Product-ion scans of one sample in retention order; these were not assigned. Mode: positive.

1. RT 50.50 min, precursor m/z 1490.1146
**SHORT (<5%)** 756.5807
**MEDIUM (5-30%)** 772.5945, 746.5989, 915.5791, 733.5123, 941.6415, 757.7032, 1431.1788
**TALL (>30%)** 758.6083, 732.5799

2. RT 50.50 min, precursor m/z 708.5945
**MEDIUM (5-30%)** 186.0773
**TALL (>30%)** 184.0730, 185.0766

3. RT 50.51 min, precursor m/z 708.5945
**MEDIUM (5-30%)** 186.0227, 690.6836
**TALL (>30%)** 184.0220, 185.0103

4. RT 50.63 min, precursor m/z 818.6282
**SHORT (<5%)** 800.5331, 564.3114, 675.0317, 758.5236
**MEDIUM (5-30%)** 818.6162, 747.5924, 464.4278, 539.5684, 692.2589, 720.5684, 731.6482
**TALL (>30%)** 759.6222, 184.1685, 633.6825

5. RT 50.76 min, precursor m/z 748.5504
**MEDIUM (5-30%)** 606.5911, 623.5470, 624.4546, 281.2944, 712.5521, 650.4657, 690.1904, 729.2439
**TALL (>30%)** 198.1940, 184.0451

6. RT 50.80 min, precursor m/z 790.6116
**SHORT (<5%)** 444.4494, 482.1331, 505.2930
**MEDIUM (5-30%)** 612.6506, 524.2042, 610.7133, 748.0505, 772.7529, 574.5517, 331.3358, 665.4254, 608.8318, 692.5596
**TALL (>30%)** 184.0895, 731.5302

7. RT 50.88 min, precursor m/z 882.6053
**MEDIUM (5-30%)** 613.5361, 625.6295, 227.2589, 248.9561, 539.2052
**TALL (>30%)** 863.7874, 308.2070, 628.4733, 504.9565, 822.9479, 184.0529, 798.8003, 282.2099

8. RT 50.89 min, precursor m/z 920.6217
**MEDIUM (5-30%)** 316.1720, 552.1687, 903.5670, 861.6683, 767.3004, 435.4932, 590.5612
**TALL (>30%)** 402.4305, 504.5265, 735.6884, 479.5804, 737.6271, 781.6243, 702.4550, 829.4957

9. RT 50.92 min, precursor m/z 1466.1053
**MEDIUM (5-30%)** 734.6534, 759.5930, 747.6028, 746.6119, 706.5983, 758.6012, 707.5958, 760.5996, 916.6802, 1406.0956, 915.7156
**TALL (>30%)** 733.6046, 732.6316

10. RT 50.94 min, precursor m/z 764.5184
**MEDIUM (5-30%)** 666.5156, 184.0317
**TALL (>30%)** 623.5490

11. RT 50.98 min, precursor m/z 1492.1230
**MEDIUM (5-30%)** 760.6056, 734.6107, 773.6177, 747.6298, 772.6340, 746.6221, 1432.0588, 916.7140, 942.6852
**TALL (>30%)** 759.6248, 733.6414, 758.6402, 732.6406

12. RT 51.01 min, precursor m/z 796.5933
**SHORT (<5%)** 779.8533
**MEDIUM (5-30%)** 184.1979, 283.3440
**TALL (>30%)** 737.5043, 613.5725

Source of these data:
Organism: Homo sapiens
Acquired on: LTQ Orbitrap Velos
Study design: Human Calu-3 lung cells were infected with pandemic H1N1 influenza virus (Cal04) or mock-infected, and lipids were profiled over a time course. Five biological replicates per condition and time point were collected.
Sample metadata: time: 24 h; treatment: mock infection; strain: Calu-3; method: lipidomics LC-MS/MS, positive mode, C18 column, LTQ Orbitrap Velos; material: cultured lung cells, lipid extract; extract: MPLEx chloroform/methanol, organic phase (lipids)
Data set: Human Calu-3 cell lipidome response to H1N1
